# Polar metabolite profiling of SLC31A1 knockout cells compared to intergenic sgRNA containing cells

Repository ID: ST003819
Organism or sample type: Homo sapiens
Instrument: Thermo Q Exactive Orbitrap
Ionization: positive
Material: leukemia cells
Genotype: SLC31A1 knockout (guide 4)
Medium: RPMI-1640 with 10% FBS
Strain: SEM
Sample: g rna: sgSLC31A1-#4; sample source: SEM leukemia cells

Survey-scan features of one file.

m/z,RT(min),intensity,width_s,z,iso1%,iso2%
128.084,3.59,2.5e5,9,-,-,-
341.114,3.59,2.4e5,8,-,-,-
305.141,3.61,7.9e5,11,-,-,-
185.076,3.61,7.9e5,25,-,-,-
114.077,3.61,5.9e5,14,-,-,-
185.064,3.61,5.1e5,9,-,-,-
109.040,3.61,3.9e5,10,-,-,-
341.043,3.61,2.7e5,15,-,-,-
150.067,3.61,2.7e5,15,-,-,-
468.903,3.63,9.4e5,26,-,-,-
177.095,3.63,4.8e5,13,-,-,-
113.068,3.65,2.1e6,8,-,-,-
113.102,3.65,1.4e6,10,-,-,-
108.068,3.65,4.8e5,30,-,-,-
351.025,3.65,4.5e5,25,-,-,-
121.040,3.65,4.4e5,17,-,-,-
210.092,3.65,4.1e5,22,-,-,-
218.066,3.65,3.1e5,10,-,-,-
312.037,3.65,2.8e5,9,-,-,-
442.912,3.65,2.8e5,26,-,-,-
157.078,3.65,2.4e5,10,-,-,-
96.057,3.65,2.2e5,10,-,-,-
136.063,3.67,9.7e5,15,-,-,-
156.077,3.67,7.5e5,14,-,-,-
911.850,3.67,3.0e5,17,1,72,-
188.063,3.67,2.3e5,30,-,-,-
185.028,3.69,8.3e5,11,-,-,-
157.061,3.69,7.7e5,13,-,-,-
532.014,3.69,6.0e5,39,-,-,-
894.849,3.69,3.4e5,21,-,-,-
113.076,3.71,1.5e6,14,-,-,-
233.157,3.71,1.2e6,16,-,-,-
135.055,3.71,8.7e5,30,-,-,-
523.956,3.71,5.6e5,31,-,-,-
906.894,3.71,3.1e5,17,1,86,-
483.907,3.71,2.7e5,47,-,-,-
111.055,3.73,1.8e6,10,-,-,-
880.873,3.73,1.1e6,19,1,37,-
218.102,3.73,5.3e5,40,-,-,-
329.043,3.73,4.5e5,25,-,-,-
182.045,3.73,2.6e5,31,-,-,-
326.139,3.73,2.5e5,5,-,-,-
365.207,3.73,2.5e5,37,-,-,-
100.052,3.73,2.5e5,10,-,-,-
215.074,3.73,2.5e5,6,-,-,-
367.130,3.73,2.4e5,9,-,-,-
150.055,3.75,1.3e6,16,1,14,-
327.135,3.75,6.2e5,9,-,-,-
480.949,3.75,4.1e5,40,-,-,-
145.072,3.75,2.9e5,13,-,-,-
363.146,3.75,2.9e5,5,-,-,-
132.102,3.75,2.6e5,18,-,-,-
484.901,3.75,2.6e5,45,-,-,-
311.033,3.76,1.2e6,34,-,-,-
346.070,3.76,9.4e5,26,-,-,-
147.055,3.76,8.2e5,11,-,-,-
599.056,3.76,5.3e5,29,1,37,-
248.076,3.76,4.5e5,16,-,-,-
282.097,3.76,2.5e5,46,-,-,-
758.567,3.76,2.4e5,29,-,-,-
117.055,3.76,2.4e5,9,-,-,-
122.071,3.78,8.5e5,14,-,-,-
905.892,3.78,7.2e5,25,-,-,-
114.055,3.78,6.8e5,22,-,-,-
876.919,3.78,6.6e5,24,-,-,-
446.229,3.78,3.7e5,10,-,-,-
223.071,3.78,2.6e5,42,-,-,-
190.107,3.80,1.1e6,36,-,-,-
171.084,3.80,4.6e5,41,-,-,-
134.081,3.80,3.8e5,15,-,-,-
144.079,3.80,3.7e5,14,-,-,-
219.043,3.80,3.1e5,11,-,-,-
97.101,3.80,2.3e5,11,-,-,-
452.927,3.82,1.7e6,26,-,-,-
242.113,3.82,6.6e5,32,-,-,-
139.039,3.82,5.7e5,15,-,-,-
171.068,3.82,5.2e5,7,-,-,-
237.048,3.82,4.5e5,11,-,-,-
449.980,3.82,3.9e5,37,-,-,-
268.129,3.82,3.1e5,48,-,-,-
215.055,3.82,3.0e5,25,-,-,-
286.111,3.82,2.7e5,36,-,-,-
303.118,3.82,2.6e5,37,-,-,-
271.081,3.82,2.4e5,29,-,-,-
169.078,3.82,2.2e5,7,-,-,-
354.075,3.84,8.2e5,22,-,-,-
172.073,3.84,6.4e5,15,-,-,-
357.129,3.84,4.8e5,34,-,-,-
84.044,3.84,3.3e5,17,-,-,-
194.045,3.84,3.3e5,22,-,-,-
140.058,3.84,2.5e5,13,-,-,-
293.088,3.84,2.3e5,25,-,-,-
170.092,3.86,7.7e5,17,-,-,-
187.079,3.86,5.8e5,22,-,-,-
385.168,3.86,3.6e5,17,-,-,-
311.104,3.86,3.4e5,10,-,-,-
129.066,3.86,3.3e5,16,-,-,-
877.915,3.86,2.7e5,23,-,-,-
385.048,3.86,2.6e5,23,-,-,-
231.097,3.88,2.1e6,22,-,-,-
